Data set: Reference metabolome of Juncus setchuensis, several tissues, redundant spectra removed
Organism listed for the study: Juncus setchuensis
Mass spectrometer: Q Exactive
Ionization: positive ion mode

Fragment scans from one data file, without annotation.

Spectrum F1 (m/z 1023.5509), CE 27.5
major (over 30%): m/z 853.456
moderate (5 to 30%): m/z 1023.550 681.345 519.292 405.136 97.029 85.029 575.231
minor (up to 5%): m/z 854.461 347.095 413.178 881.487 81.071 109.102 909.480 740.360 73.029 91.040 691.401 95.086 363.090 79.055 127.040

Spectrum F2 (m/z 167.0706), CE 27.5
major (over 30%): m/z 167.071 123.044
moderate (5 to 30%): m/z 78.047 106.042 124.052 151.039 152.047
minor (up to 5%): m/z 70.066 79.055 121.017 95.050 107.050 122.037 107.086 134.036 91.055 53.039 81.071 105.034 56.966 137.060 144.032 109.029 67.055 93.071 103.006 135.044 66.047

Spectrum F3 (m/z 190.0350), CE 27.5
major (over 30%): m/z 185.030
moderate (5 to 30%): m/z 167.019 157.035
minor (up to 5%): m/z 186.032 98.976 116.986 139.024

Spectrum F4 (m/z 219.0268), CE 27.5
major (over 30%): m/z 69.763 69.759 219.025 126.352 71.634

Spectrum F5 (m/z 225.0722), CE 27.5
major (over 30%): m/z 177.010 219.020 119.019 101.009
moderate (5 to 30%): m/z 142.035 158.999 137.029 217.041 220.021 201.009 179.040 161.029 178.011 134.999
minor (up to 5%): m/z 182.997 201.025 160.046 140.988 82.999 98.976 124.025 202.026 84.960 120.020 219.944

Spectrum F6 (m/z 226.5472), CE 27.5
major (over 30%): m/z 100.113
moderate (5 to 30%): m/z 209.165 55.055 83.086

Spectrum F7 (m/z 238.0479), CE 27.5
major (over 30%): m/z 70.066 138.091 233.014 101.009 119.019 96.959 150.056 86.864 211.756 182.122

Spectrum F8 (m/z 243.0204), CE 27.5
major (over 30%): m/z 219.020 177.010 243.020 214.956 119.019 101.008
moderate (5 to 30%): m/z 196.945 237.972 158.999 98.975 201.009 232.967 217.041 116.986 225.008 220.021 140.988 134.999
minor (up to 5%): m/z 137.030 182.998 178.010 69.895 219.961 82.997

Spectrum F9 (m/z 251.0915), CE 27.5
major (over 30%): m/z 177.055 145.029 251.090 117.034
moderate (5 to 30%): m/z 89.039 149.060 98.985 57.034
minor (up to 5%): m/z 208.089 223.112 134.036 163.039

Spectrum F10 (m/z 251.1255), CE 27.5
major (over 30%): m/z 98.985 251.128 177.055 236.083 145.028
moderate (5 to 30%): m/z 117.034 221.060 222.068 223.076 218.073 233.097 208.089 223.111
minor (up to 5%): m/z 235.075 89.039 149.060 195.082 219.081 57.034 95.086 109.065 67.055 69.034 56.966 91.055 93.070 207.081 174.992

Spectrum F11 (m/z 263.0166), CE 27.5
major (over 30%): m/z 69.832 263.017 161.030 143.019
moderate (5 to 30%): m/z 86.614 146.239 75.455 81.445

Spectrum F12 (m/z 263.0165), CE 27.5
major (over 30%): m/z 69.713 263.016
moderate (5 to 30%): m/z 112.501 72.345 229.747

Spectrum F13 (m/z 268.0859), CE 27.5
major (over 30%): m/z 245.070 227.059 263.080
moderate (5 to 30%): m/z 171.033 189.044 56.966 209.049 183.033 136.062 153.022 67.055
minor (up to 5%): m/z 201.044 81.071 268.083 95.086 197.048 215.059 96.090 250.075 82.074

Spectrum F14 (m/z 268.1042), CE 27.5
major (over 30%): m/z 136.062
moderate (5 to 30%): m/z 268.104

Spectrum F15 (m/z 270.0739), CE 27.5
major (over 30%): m/z 138.055 136.062 119.019 101.009 157.034 215.003 143.018 113.883
moderate (5 to 30%): m/z 225.815

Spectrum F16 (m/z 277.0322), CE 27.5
major (over 30%): m/z 277.033
moderate (5 to 30%): m/z 138.141 170.807 61.062

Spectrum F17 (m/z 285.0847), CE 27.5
major (over 30%): m/z 124.040 285.084
moderate (5 to 30%): m/z 168.007 144.051

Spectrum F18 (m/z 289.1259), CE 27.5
major (over 30%): m/z 289.126
minor (up to 5%): m/z 127.039 86.097 72.082 130.050 85.029 84.082 157.035

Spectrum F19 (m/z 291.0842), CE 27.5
major (over 30%): m/z 291.083 56.966 128.071 98.976 84.045 72.081 143.001
moderate (5 to 30%): m/z 189.008 161.013 156.066 174.077 254.283 249.030 189.023 85.091 121.017 213.005 160.899 69.945 59.944

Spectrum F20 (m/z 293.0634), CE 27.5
major (over 30%): m/z 293.064
minor (up to 5%): m/z 161.995 152.121 92.981 83.898 77.056

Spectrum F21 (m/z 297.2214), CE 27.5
major (over 30%): m/z 105.070 121.102 95.086 93.070 119.086 123.117 81.071 157.101 297.218 133.101 107.086 145.102 67.055 91.055 147.117 69.071 79.055 175.112
moderate (5 to 30%): m/z 109.102 161.096 171.117 131.086 142.078 135.117 159.117 121.065 95.050 55.055

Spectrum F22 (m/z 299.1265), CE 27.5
major (over 30%): m/z 267.091 285.101
moderate (5 to 30%): m/z 56.966 299.125 284.068 185.048 249.079 269.118 81.071 203.058 253.123 97.065 281.119 290.106
minor (up to 5%): m/z 67.055 81.034 231.069 91.055 271.060 171.033 69.071 129.070 139.007 251.107 79.055 107.086 211.078 55.055

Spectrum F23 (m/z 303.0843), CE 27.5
major (over 30%): m/z 303.083 85.029 70.066
moderate (5 to 30%): m/z 61.029 259.024 71.050 98.061 153.075 84.082 69.034 98.976 175.120 158.998 57.035 65.090 125.038

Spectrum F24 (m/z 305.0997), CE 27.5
major (over 30%): m/z 98.976 237.028 56.966 219.018
moderate (5 to 30%): m/z 116.986 110.976 158.997 128.986 177.007 146.997 70.066 84.960 143.002 131.002 170.997 161.049 179.059 100.992 115.007 134.997 84.081 189.008 112.992 201.007 203.059
minor (up to 5%): m/z 161.012 144.045 159.033

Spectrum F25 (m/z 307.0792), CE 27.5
major (over 30%): m/z 307.078 202.891
moderate (5 to 30%): m/z 70.066 65.044

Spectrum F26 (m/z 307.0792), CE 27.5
major (over 30%): m/z 307.079 119.019 101.009 98.976 247.030 56.966 161.030
moderate (5 to 30%): m/z 143.019 215.004 187.009 145.035 265.078 115.024 247.069 131.019 157.035 110.976 133.035 237.028 113.009 221.051 116.986 128.986 173.030 229.020 155.019 177.024 219.017

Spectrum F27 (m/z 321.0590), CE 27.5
major (over 30%): m/z 112.896 247.912
moderate (5 to 30%): m/z 321.059 114.893 141.066 119.019 189.025 159.076
minor (up to 5%): m/z 233.051 201.026 194.196 84.955 111.055 161.030 208.957 179.095 194.151 245.304 179.115 51.068

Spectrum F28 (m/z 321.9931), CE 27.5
major (over 30%): m/z 219.020 298.977
moderate (5 to 30%): m/z 177.010 201.009 256.969 98.976
minor (up to 5%): m/z 242.036 220.021 321.993 238.956 158.999 182.998 116.986 119.019 280.966

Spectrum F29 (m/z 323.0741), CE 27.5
major (over 30%): m/z 323.074
moderate (5 to 30%): m/z 248.897 161.996 143.020 256.840 194.152 50.895 138.860 130.049

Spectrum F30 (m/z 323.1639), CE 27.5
major (over 30%): m/z 84.082
moderate (5 to 30%): m/z 164.074 323.164

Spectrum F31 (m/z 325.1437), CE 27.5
major (over 30%): m/z 175.076 137.060 325.142
moderate (5 to 30%): m/z 147.081 169.065 163.076 131.050 141.070 201.092 115.055 122.037 119.086 189.091 117.070 91.055 129.070 103.055 132.057 293.114 160.052 161.060 98.976 85.029 233.097
minor (up to 5%): m/z 56.965 163.038 265.084 261.089

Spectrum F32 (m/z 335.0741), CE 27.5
major (over 30%): m/z 335.074 69.232
moderate (5 to 30%): m/z 98.208 69.235 248.524 68.382 243.415 94.576 106.445 95.632 51.968 69.722 67.515 54.877 60.569

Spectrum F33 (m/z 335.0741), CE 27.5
major (over 30%): m/z 335.074 205.999 205.962
moderate (5 to 30%): m/z 101.009 161.030 291.050 185.029 119.019 145.035 143.020 155.018 127.024 187.046 245.051

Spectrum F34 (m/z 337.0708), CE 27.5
major (over 30%): m/z 314.055 240.055 270.065
moderate (5 to 30%): m/z 260.081 242.070 56.966 140.002 252.055 332.066 158.013 258.065 156.033 174.044 296.044 222.044 175.028 212.060 84.961 288.076 198.044
minor (up to 5%): m/z 204.054 120.081 176.023 121.992 186.044 230.071 157.017 180.034

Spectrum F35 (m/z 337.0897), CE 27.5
major (over 30%): m/z 337.090
minor (up to 5%): m/z 51.923 312.238 83.956 285.210 198.051

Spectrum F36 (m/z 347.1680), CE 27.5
major (over 30%): m/z 347.168
minor (up to 5%): m/z 185.115 329.113 311.101 98.976

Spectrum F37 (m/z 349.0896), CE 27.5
major (over 30%): m/z 349.090
minor (up to 5%): m/z 247.031 129.166

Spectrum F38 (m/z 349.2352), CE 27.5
major (over 30%): m/z 349.235
minor (up to 5%): m/z 81.071 105.070 91.055 79.055 225.091 67.055 107.086 57.034 95.086 133.102 275.200 179.144 121.102 131.086 93.070 119.086 69.071 227.107 123.081 57.071 88.113 55.055 147.117 167.800 249.146

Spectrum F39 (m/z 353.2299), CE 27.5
major (over 30%): m/z 353.230
minor (up to 5%): m/z 335.210 97.065 126.094 166.022 168.206 330.311

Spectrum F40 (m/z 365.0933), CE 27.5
major (over 30%): m/z 112.896 114.893 175.045 157.035 278.848 277.077
moderate (5 to 30%): m/z 145.035 203.039 365.096 212.851 259.067 214.849 101.009 142.011 116.891 160.022 173.030 323.083 186.917 119.019 185.029 245.051 127.024 202.892 305.073 94.930 187.045 347.025

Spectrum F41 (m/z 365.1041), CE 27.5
major (over 30%): m/z 365.106 203.053
moderate (5 to 30%): m/z 98.976 323.101 305.090 185.042 237.028 219.018 158.996 70.066 56.966 110.976 177.007 116.986 128.986
minor (up to 5%): m/z 161.048 179.059 100.991 143.002 84.081 159.033 84.961 134.997 170.996 146.997 346.119 201.007 69.034

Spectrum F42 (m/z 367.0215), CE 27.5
major (over 30%): m/z 261.031
moderate (5 to 30%): m/z 219.020 177.010 243.020 119.019
minor (up to 5%): m/z 302.012 262.032 301.011 284.001 101.009 217.041 225.009 284.047 283.001 158.999 201.010

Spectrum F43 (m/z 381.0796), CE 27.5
major (over 30%): m/z 381.080
moderate (5 to 30%): m/z 219.026 293.367
minor (up to 5%): m/z 207.864 286.004 264.271 356.984 263.191

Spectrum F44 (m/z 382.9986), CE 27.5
major (over 30%): m/z 98.976 277.009 258.998 116.986
moderate (5 to 30%): m/z 134.997 56.966
minor (up to 5%): m/z 240.987 301.011 282.999 71.953 278.010

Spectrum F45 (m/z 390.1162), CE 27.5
major (over 30%): m/z 390.116
moderate (5 to 30%): m/z 228.064
minor (up to 5%): m/z 102.132 202.931 264.948

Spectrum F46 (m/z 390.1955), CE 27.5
major (over 30%): m/z 349.169 331.158 367.179
moderate (5 to 30%): m/z 56.966 372.184 390.195 128.986 269.123 110.976
minor (up to 5%): m/z 199.065 217.075 243.090 185.049 231.091 203.059 91.055 67.055 69.071 350.172 171.033 61.029 71.953 98.976 280.099 213.080 79.055 107.086 187.064

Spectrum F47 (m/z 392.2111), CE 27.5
major (over 30%): m/z 229.075 369.195 351.184 247.086 56.966 231.091 213.080
moderate (5 to 30%): m/z 199.064 243.091 217.075 333.173 392.208 252.091 261.100 211.064 201.080 71.953
minor (up to 5%): m/z 185.049 181.054 387.204 219.091 195.070 128.986 155.038 374.200 137.028 183.069 81.070

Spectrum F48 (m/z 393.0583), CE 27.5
major (over 30%): m/z 393.056 119.019 365.138
moderate (5 to 30%): m/z 85.029 145.000 84.045 76.013

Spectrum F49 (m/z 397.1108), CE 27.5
major (over 30%): m/z 397.111
minor (up to 5%): m/z 317.103 158.013 140.002 299.093 56.966 120.081 203.053 204.018 379.103 70.066 98.976 176.022 343.359

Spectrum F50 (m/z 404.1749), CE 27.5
major (over 30%): m/z 98.976 253.039 235.028 404.175 116.986 137.060
moderate (5 to 30%): m/z 226.112 56.966 134.997 244.122 344.154 276.054
minor (up to 5%): m/z 122.037 140.002 268.122 220.005 94.042 280.123 71.953 238.015 271.050

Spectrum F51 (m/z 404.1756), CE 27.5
major (over 30%): m/z 62.061
